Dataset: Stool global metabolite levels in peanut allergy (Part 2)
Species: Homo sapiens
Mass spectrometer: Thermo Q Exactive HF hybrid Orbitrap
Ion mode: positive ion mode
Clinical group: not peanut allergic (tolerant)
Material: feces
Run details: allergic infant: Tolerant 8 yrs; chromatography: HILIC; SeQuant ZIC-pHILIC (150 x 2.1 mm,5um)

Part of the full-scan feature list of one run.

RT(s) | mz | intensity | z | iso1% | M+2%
327 | 269.1118 | 1.6e5 | - | - | -
327 | 209.1019 | 1.6e5 | - | - | -
327 | 269.1141 | 1.6e5 | - | - | -
327 | 365.2710 | 1.5e5 | - | - | -
327 | 209.0917 | 1.5e5 | - | - | -
327 | 164.0710 | 1.3e5 | - | - | -
327 | 249.1706 | 1.2e5 | - | - | -
327 | 207.0766 | 1.1e5 | - | - | -
327 | 228.0691 | 1.1e5 | - | - | -
327 | 311.2225 | 1.1e5 | - | - | -
327 | 282.1322 | 1.0e5 | - | - | -
327 | 339.1901 | 1.0e5 | - | - | -
327 | 265.1194 | 1.0e5 | - | - | -
328 | 364.2680 | 6.7e5 | 1 | 24 | -
328 | 234.1336 | 4.3e5 | - | - | -
328 | 241.1185 | 3.9e5 | - | - | -
328 | 274.1274 | 3.4e5 | - | - | -
328 | 321.1428 | 2.9e5 | - | - | -
328 | 241.0897 | 2.9e5 | - | - | -
328 | 234.0876 | 2.8e5 | - | - | -
328 | 231.1344 | 2.2e5 | - | - | -
328 | 494.2299 | 2.1e5 | - | - | -
328 | 298.1272 | 1.9e5 | - | - | -
328 | 243.1345 | 1.9e5 | - | - | -
328 | 160.1338 | 1.7e5 | - | - | -
328 | 194.1175 | 1.6e5 | - | - | -
328 | 214.0712 | 1.5e5 | - | - | -
328 | 310.1269 | 1.5e5 | - | - | -
328 | 132.1023 | 1.5e5 | - | - | -
328 | 299.1728 | 1.4e5 | - | - | -
328 | 200.1284 | 1.3e5 | - | - | -
328 | 179.1280 | 1.2e5 | - | - | -
328 | 255.1588 | 1.2e5 | - | - | -
328 | 217.1075 | 1.2e5 | - | - | -
328 | 181.0722 | 1.2e5 | - | - | -
328 | 243.1168 | 1.2e5 | - | - | -
328 | 236.1489 | 1.0e5 | - | - | -
328 | 128.0496 | 1.0e5 | - | - | -
328 | 255.0734 | 1.0e5 | - | - | -
328 | 241.1047 | 1.0e5 | - | - | -
330 | 369.2231 | 4.1e5 | 1 | 21 | -
330 | 192.0165 | 2.4e5 | - | - | -
330 | 226.1291 | 2.3e5 | - | - | -
330 | 318.0958 | 2.0e5 | - | - | -
330 | 260.1481 | 2.0e5 | - | - | -
330 | 124.0645 | 1.9e5 | - | - | -
330 | 221.0956 | 1.8e5 | - | - | -
330 | 175.0586 | 1.8e5 | - | - | -
330 | 298.1298 | 1.6e5 | - | - | -
330 | 222.1691 | 1.6e5 | - | - | -
330 | 284.1133 | 1.5e5 | - | - | -
330 | 124.0139 | 1.4e5 | - | - | -
330 | 169.1226 | 1.3e5 | - | - | -
330 | 276.1068 | 1.2e5 | - | - | -
330 | 272.1489 | 1.2e5 | - | - | -
330 | 213.0877 | 1.2e5 | - | - | -
330 | 265.1171 | 1.1e5 | - | - | -
330 | 220.1545 | 1.1e5 | - | - | -
330 | 215.0917 | 1.1e5 | - | - | -
330 | 287.1596 | 1.0e5 | - | - | -
330 | 379.1347 | 1.0e5 | - | - | -
330 | 291.1791 | 1.0e5 | - | - | -
331 | 246.1333 | 3.7e5 | - | - | -
331 | 222.1705 | 2.8e5 | - | - | -
331 | 211.1335 | 2.1e5 | - | - | -
331 | 126.0554 | 2.1e5 | - | - | -
331 | 213.0988 | 1.9e5 | - | - | -
331 | 258.1347 | 1.8e5 | - | - | -
331 | 215.0499 | 1.6e5 | - | - | -
331 | 309.1823 | 1.5e5 | - | - | -
331 | 231.0972 | 1.2e5 | - | - | -
331 | 336.2291 | 1.1e5 | - | - | -
331 | 195.1229 | 1.1e5 | - | - | -
331 | 164.1073 | 1.1e5 | - | - | -
331 | 266.1013 | 1.1e5 | - | - | -
331 | 291.1812 | 1.0e5 | - | - | -
331 | 259.0799 | 1.0e5 | - | - | -
333 | 238.1066 | 4.2e5 | - | - | -
333 | 218.1389 | 3.2e5 | - | - | -
333 | 150.0553 | 2.9e5 | - | - | -
333 | 260.1503 | 2.8e5 | - | - | -
333 | 473.2454 | 2.7e5 | - | - | -
333 | 255.1346 | 2.6e5 | - | - | -
333 | 253.1193 | 2.4e5 | - | - | -
333 | 237.0877 | 2.4e5 | - | - | -
333 | 494.2242 | 2.4e5 | 1 | 40 | -
333 | 151.0620 | 2.3e5 | - | - | -
333 | 199.0833 | 2.2e5 | - | - | -
333 | 321.1458 | 2.1e5 | - | - | -
333 | 300.1455 | 1.7e5 | - | - | -
333 | 318.0988 | 1.5e5 | - | - | -
333 | 246.0981 | 1.4e5 | - | - | -
333 | 230.1393 | 1.3e5 | - | - | -
333 | 219.1229 | 1.2e5 | - | - | -
333 | 128.0499 | 1.2e5 | - | - | -
333 | 276.1090 | 1.2e5 | - | - | -
333 | 200.0380 | 1.1e5 | - | - | -
333 | 161.1005 | 1.1e5 | - | - | -
333 | 259.1300 | 1.0e5 | - | - | -
333 | 179.0819 | 1.0e5 | - | - | -
334 | 229.1184 | 5.6e5 | - | - | -
334 | 228.1442 | 3.4e5 | - | - | -
334 | 238.1082 | 3.4e5 | - | - | -
334 | 134.1007 | 2.9e5 | - | - | -
334 | 229.1554 | 2.4e5 | - | - | -
334 | 125.0714 | 2.1e5 | - | - | -
334 | 253.1172 | 2.1e5 | - | - | -
334 | 199.0827 | 1.8e5 | - | - | -
334 | 221.0960 | 1.6e5 | - | - | -
334 | 198.1128 | 1.6e5 | - | - | -
334 | 165.0663 | 1.6e5 | - | - | -
334 | 177.1125 | 1.5e5 | - | - | -
334 | 236.1846 | 1.5e5 | - | - | -
334 | 273.1430 | 1.5e5 | - | - | -
334 | 148.0430 | 1.4e5 | - | - | -
334 | 217.1265 | 1.4e5 | - | - | -
334 | 379.1378 | 1.3e5 | - | - | -
334 | 304.1751 | 1.2e5 | - | - | -
334 | 247.1281 | 1.2e5 | - | - | -
334 | 339.1932 | 1.1e5 | - | - | -
334 | 313.1385 | 1.1e5 | - | - | -
334 | 198.0874 | 1.0e5 | - | - | -
336 | 208.1006 | 6.8e5 | - | - | -
336 | 232.1181 | 6.4e5 | 1 | 12 | -
336 | 217.1186 | 6.0e5 | - | - | -
336 | 237.0862 | 3.0e5 | - | - | -
336 | 156.0850 | 3.0e5 | - | - | -
336 | 86.0606 | 2.5e5 | - | - | -
336 | 211.1082 | 2.3e5 | - | - | -
336 | 234.0878 | 2.1e5 | - | - | -
336 | 219.1338 | 2.1e5 | - | - | -
336 | 226.1076 | 2.0e5 | - | - | -
336 | 206.0812 | 1.7e5 | - | - | -
336 | 306.1531 | 1.6e5 | - | - | -
336 | 124.0150 | 1.6e5 | - | - | -
336 | 300.1427 | 1.5e5 | - | - | -
336 | 328.1376 | 1.3e5 | - | - | -
336 | 255.0750 | 1.3e5 | - | - | -
336 | 227.1286 | 1.3e5 | - | - | -
336 | 234.0771 | 1.1e5 | - | - | -
337 | 192.0184 | 3.5e5 | - | - | -
337 | 241.1190 | 3.4e5 | - | - | -
337 | 248.1491 | 2.8e5 | - | - | -
337 | 150.0917 | 2.7e5 | - | - | -
337 | 219.0858 | 1.7e5 | - | - | -
337 | 246.0963 | 1.7e5 | - | - | -
337 | 310.1299 | 1.6e5 | - | - | -
337 | 262.1386 | 1.4e5 | - | - | -
337 | 169.0762 | 1.2e5 | - | - | -
338 | 255.1325 | 2.4e5 | - | - | -
338 | 201.1124 | 1.8e5 | - | - | -
338 | 227.1272 | 1.3e5 | - | - | -
338 | 274.1065 | 1.2e5 | - | - | -
338 | 279.1326 | 1.1e5 | - | - | -
339 | 90.0919 | 1.6e5 | - | - | -
339 | 217.0638 | 1.6e5 | - | - | -
339 | 286.1296 | 1.5e5 | - | - | -
339 | 313.1631 | 1.2e5 | - | - | -
339 | 312.1546 | 1.2e5 | - | - | -
339 | 245.1008 | 1.0e5 | - | - | -
341 | 115.0870 | 4.0e5 | - | - | -
341 | 254.1032 | 2.9e5 | - | - | -
341 | 243.1332 | 2.0e5 | - | - | -
341 | 213.1237 | 1.6e5 | - | - | -
341 | 161.0924 | 1.3e5 | - | - | -
341 | 206.0852 | 1.3e5 | - | - | -
341 | 151.0620 | 1.2e5 | - | - | -
341 | 231.1067 | 1.0e5 | - | - | -
342 | 228.1445 | 3.0e5 | - | - | -
342 | 187.1273 | 2.7e5 | - | - | -
342 | 271.1274 | 2.3e5 | - | - | -
342 | 166.0867 | 2.1e5 | - | - | -
342 | 256.1917 | 2.1e5 | - | - | -
342 | 134.0815 | 2.0e5 | - | - | -
342 | 231.1334 | 1.9e5 | - | - | -
342 | 125.0714 | 1.9e5 | - | - | -
342 | 84.0451 | 1.6e5 | - | - | -
342 | 279.1354 | 1.5e5 | - | - | -
342 | 274.1087 | 1.4e5 | - | - | -
342 | 262.1409 | 1.2e5 | - | - | -
342 | 219.1055 | 1.1e5 | - | - | -
342 | 175.0969 | 1.1e5 | - | - | -
342 | 170.0452 | 1.0e5 | - | - | -
342 | 222.0799 | 1.0e5 | - | - | -
343 | 233.1008 | 2.4e5 | - | - | -
343 | 192.1130 | 2.2e5 | - | - | -
343 | 286.1271 | 1.8e5 | - | - | -
343 | 240.1010 | 1.4e5 | - | - | -
343 | 201.0869 | 1.4e5 | - | - | -
343 | 183.1131 | 1.1e5 | - | - | -
343 | 277.0745 | 1.1e5 | - | - | -
344 | 223.1080 | 2.7e5 | - | - | -
344 | 84.0449 | 1.6e5 | - | - | -
344 | 240.1030 | 1.5e5 | - | - | -
344 | 267.1352 | 1.4e5 | - | - | -
344 | 219.1236 | 1.1e5 | - | - | -
344 | 95.0611 | 1.0e5 | - | - | -
346 | 239.1140 | 4.2e5 | - | - | -
346 | 143.0819 | 2.8e5 | - | - | -
346 | 259.1641 | 2.7e5 | - | - | -
346 | 233.0989 | 2.5e5 | - | - | -
346 | 146.9808 | 2.2e5 | - | - | -
346 | 248.1503 | 1.9e5 | - | - | -
346 | 236.0909 | 1.9e5 | - | - | -
346 | 229.1558 | 1.7e5 | - | - | -
346 | 126.0554 | 1.6e5 | - | - | -
346 | 221.0961 | 1.4e5 | - | - | -
346 | 90.0920 | 1.1e5 | - | - | -
346 | 241.1058 | 1.1e5 | - | - | -
346 | 129.1026 | 1.1e5 | - | - | -
346 | 243.0845 | 1.0e5 | - | - | -
346 | 162.0553 | 1.0e5 | - | - | -
346 | 164.0672 | 1.0e5 | - | - | -
347 | 177.1237 | 4.9e5 | - | - | -
347 | 271.0822 | 2.6e5 | - | - | -
347 | 271.1299 | 2.5e5 | - | - | -
347 | 265.0920 | 1.6e5 | - | - | -
347 | 175.0606 | 1.3e5 | - | - | -
347 | 219.1065 | 1.3e5 | - | - | -
347 | 231.0796 | 1.2e5 | - | - | -
347 | 184.1084 | 1.1e5 | - | - | -
347 | 307.2004 | 1.1e5 | - | - | -
347 | 206.1389 | 1.1e5 | - | - | -
347 | 206.0482 | 1.0e5 | - | - | -
347 | 245.1002 | 1.0e5 | - | - | -
349 | 247.1293 | 1.1e5 | - | - | -
350 | 245.1223 | 2.2e5 | - | - | -
350 | 124.0761 | 1.5e5 | - | - | -
350 | 273.1066 | 1.2e5 | - | - | -
350 | 170.0452 | 1.0e5 | - | - | -
352 | 238.0712 | 2.5e5 | - | - | -
352 | 203.0916 | 1.4e5 | - | - | -
352 | 202.1441 | 9.9e4 | - | - | -
353 | 114.0554 | 4.3e5 | - | - | -
353 | 239.1147 | 3.7e5 | - | - | -
353 | 137.0714 | 2.0e5 | - | - | -
353 | 236.0928 | 1.9e5 | - | - | -
353 | 335.1694 | 1.6e5 | - | - | -
353 | 120.0658 | 1.5e5 | - | - | -
353 | 115.0758 | 1.4e5 | - | - | -
353 | 179.0568 | 1.4e5 | - | - | -
354 | 216.0874 | 4.2e5 | - | - | -
354 | 264.1445 | 3.6e5 | - | - | -
354 | 194.0813 | 3.0e5 | - | - | -
354 | 252.0849 | 3.0e5 | - | - | -
354 | 210.0743 | 2.3e5 | - | - | -
354 | 236.1120 | 2.1e5 | - | - | -
354 | 187.0606 | 1.9e5 | - | - | -
354 | 175.0969 | 1.4e5 | - | - | -
354 | 182.1180 | 1.4e5 | - | - | -
354 | 322.2107 | 1.3e5 | - | - | -
354 | 327.0201 | 1.1e5 | - | - | -
354 | 90.0920 | 1.1e5 | - | - | -
354 | 322.1389 | 1.1e5 | - | - | -
354 | 141.0662 | 1.1e5 | - | - | -
356 | 300.1541 | 6.4e5 | - | - | -
356 | 150.0918 | 4.1e5 | - | - | -
356 | 303.1688 | 3.6e5 | - | - | -
356 | 366.1565 | 3.0e5 | - | - | -
356 | 168.1022 | 1.7e5 | - | - | -
356 | 273.1078 | 1.6e5 | - | - | -
356 | 204.0693 | 1.3e5 | - | - | -
356 | 231.1063 | 1.1e5 | - | - | -
356 | 327.0232 | 1.1e5 | - | - | -
356 | 243.0852 | 1.1e5 | - | - | -
356 | 313.1182 | 1.1e5 | - | - | -
356 | 339.1564 | 1.1e5 | - | - | -
356 | 296.1253 | 1.0e5 | - | - | -
356 | 214.0910 | 1.0e5 | - | - | -
356 | 362.1942 | 1.0e5 | - | - | -
356 | 310.0870 | 1.0e5 | - | - | -
357 | 237.1242 | 1.4e5 | - | - | -
358 | 170.0927 | 2.1e5 | - | - | -
358 | 210.0756 | 1.8e5 | - | - | -
360 | 152.0710 | 5.4e5 | - | - | -
360 | 157.0975 | 4.2e5 | - | - | -
360 | 208.0642 | 4.0e5 | - | - | -
360 | 204.0870 | 3.8e5 | - | - | -
360 | 246.1437 | 2.6e5 | - | - | -
360 | 342.1717 | 2.2e5 | - | - | -
360 | 264.1452 | 2.2e5 | - | - | -
360 | 250.0923 | 2.1e5 | - | - | -
360 | 184.0608 | 2.1e5 | - | - | -
360 | 209.1284 | 1.9e5 | - | - | -
360 | 201.0760 | 1.9e5 | - | - | -
360 | 150.0779 | 1.7e5 | - | - | -
360 | 288.1565 | 1.4e5 | - | - | -
360 | 204.0696 | 1.2e5 | - | - | -
360 | 301.1603 | 1.1e5 | - | - | -
360 | 216.0334 | 1.1e5 | - | - | -
360 | 255.0963 | 1.0e5 | - | - | -
361 | 180.0659 | 4.2e5 | - | - | -
361 | 248.1865 | 3.4e5 | - | - | -
361 | 366.1526 | 3.4e5 | - | - | -
361 | 248.1854 | 2.8e5 | - | - | -
361 | 280.1278 | 2.7e5 | - | - | -
361 | 295.1638 | 2.7e5 | - | - | -
361 | 295.1667 | 2.4e5 | - | - | -
361 | 276.1428 | 2.3e5 | - | - | -
361 | 342.1673 | 2.2e5 | - | - | -
361 | 226.1068 | 2.2e5 | - | - | -
361 | 231.1348 | 1.9e5 | - | - | -
361 | 229.0650 | 1.7e5 | - | - | -
361 | 233.1140 | 1.7e5 | - | - | -
361 | 335.1730 | 1.6e5 | - | - | -
361 | 204.1061 | 1.6e5 | - | - | -
361 | 214.1178 | 1.6e5 | - | - | -
361 | 273.1090 | 1.6e5 | - | - | -
361 | 237.1224 | 1.6e5 | - | - | -
361 | 322.2140 | 1.4e5 | - | - | -
361 | 180.0494 | 1.3e5 | - | - | -
361 | 305.1843 | 1.3e5 | - | - | -
361 | 310.0839 | 1.2e5 | - | - | -
361 | 185.1541 | 1.2e5 | - | - | -
361 | 256.1381 | 1.1e5 | - | - | -
361 | 207.1132 | 1.1e5 | - | - | -
361 | 253.1416 | 1.0e5 | - | - | -
361 | 206.0488 | 1.0e5 | - | - | -
363 | 260.1125 | 4.6e5 | - | - | -
363 | 115.0759 | 2.3e5 | - | - | -
363 | 201.0764 | 1.6e5 | - | - | -
363 | 126.0553 | 1.4e5 | - | - | -
363 | 256.1399 | 1.3e5 | - | - | -
363 | 183.0656 | 1.1e5 | - | - | -
363 | 211.1079 | 1.0e5 | - | - | -
364 | 380.1983 | 1.5e5 | - | - | -
365 | 246.1457 | 2.6e5 | - | - | -
366 | 190.0502 | 4.0e5 | - | - | -
366 | 305.1873 | 1.6e5 | - | - | -
366 | 349.1773 | 1.5e5 | - | - | -
366 | 269.1061 | 1.2e5 | - | - | -
366 | 261.0958 | 1.0e5 | - | - | -
368 | 303.1716 | 3.2e5 | - | - | -
368 | 118.0867 | 3.0e5 | - | - | -
368 | 259.1663 | 2.8e5 | - | - | -
368 | 254.1224 | 2.7e5 | - | - | -
368 | 280.1302 | 2.6e5 | 1 | 21 | -
368 | 256.1894 | 2.2e5 | - | - | -
368 | 276.1454 | 2.0e5 | - | - | -
368 | 209.1291 | 1.5e5 | - | - | -
368 | 314.2058 | 1.0e5 | - | - | -
368 | 172.1080 | 1.0e5 | - | - | -
369 | 260.1137 | 4.6e5 | - | - | -
369 | 181.1054 | 2.1e5 | - | - | -
369 | 219.0869 | 1.9e5 | - | - | -
369 | 134.0274 | 1.5e5 | - | - | -
369 | 375.1893 | 1.4e5 | - | - | -
369 | 254.1145 | 1.3e5 | - | - | -
369 | 311.0717 | 1.3e5 | - | - | -
369 | 197.1289 | 1.2e5 | - | - | -
369 | 220.1787 | 1.0e5 | - | - | -
370 | 99.0559 | 5.3e5 | - | - | -
370 | 115.0507 | 3.8e5 | - | - | -
370 | 222.0870 | 2.6e5 | - | - | -
370 | 170.0565 | 1.9e5 | - | - | -
370 | 256.0830 | 1.9e5 | - | - | -
370 | 126.0919 | 1.9e5 | - | - | -
370 | 191.1032 | 1.7e5 | - | - | -
370 | 209.1017 | 1.4e5 | - | - | -
370 | 251.1012 | 1.3e5 | - | - | -
370 | 380.2022 | 1.3e5 | - | - | -
370 | 288.1541 | 1.1e5 | - | - | -
370 | 375.1935 | 1.0e5 | - | - | -
372 | 254.1240 | 4.1e5 | - | - | -
372 | 227.1031 | 2.5e5 | - | - | -
372 | 119.0819 | 1.3e5 | - | - | -
372 | 184.0725 | 1.3e5 | - | - | -
373 | 244.1190 | 2.6e5 | - | - | -
373 | 219.0874 | 1.7e5 | - | - | -
374 | 306.1167 | 3.1e5 | 1 | 19 | -
374 | 306.1196 | 2.9e5 | 1 | 20 | -
374 | 224.1121 | 2.6e5 | - | - | -
374 | 166.1079 | 2.2e5 | - | - | -
374 | 167.0918 | 1.9e5 | - | - | -
374 | 101.0796 | 1.8e5 | - | - | -
374 | 195.0866 | 1.5e5 | - | - | -
374 | 252.0878 | 1.3e5 | - | - | -
374 | 126.0555 | 1.1e5 | - | - | -
374 | 234.0779 | 1.1e5 | - | - | -
376 | 228.1232 | 3.2e5 | - | - | -
376 | 222.0881 | 2.7e5 | - | - | -
376 | 305.1226 | 2.4e5 | - | - | -
376 | 157.0864 | 2.1e5 | - | - | -
376 | 256.0803 | 1.9e5 | - | - | -
376 | 134.0275 | 1.6e5 | - | - | -
376 | 153.0664 | 1.5e5 | - | - | -
376 | 208.0971 | 1.1e5 | - | - | -
376 | 298.1775 | 1.1e5 | - | - | -
377 | 228.1237 | 3.5e5 | - | - | -
377 | 260.1594 | 2.6e5 | - | - | -
377 | 305.1257 | 2.5e5 | - | - | -
377 | 218.1393 | 1.6e5 | - | - | -
377 | 298.1744 | 1.2e5 | - | - | -
377 | 258.1074 | 1.2e5 | - | - | -
377 | 222.1130 | 1.2e5 | - | - | -
377 | 258.1095 | 1.1e5 | - | - | -
377 | 223.1077 | 1.1e5 | - | - | -
378 | 209.1024 | 2.5e5 | - | - | -
378 | 278.1247 | 2.2e5 | - | - | -
378 | 202.0713 | 2.1e5 | - | - | -
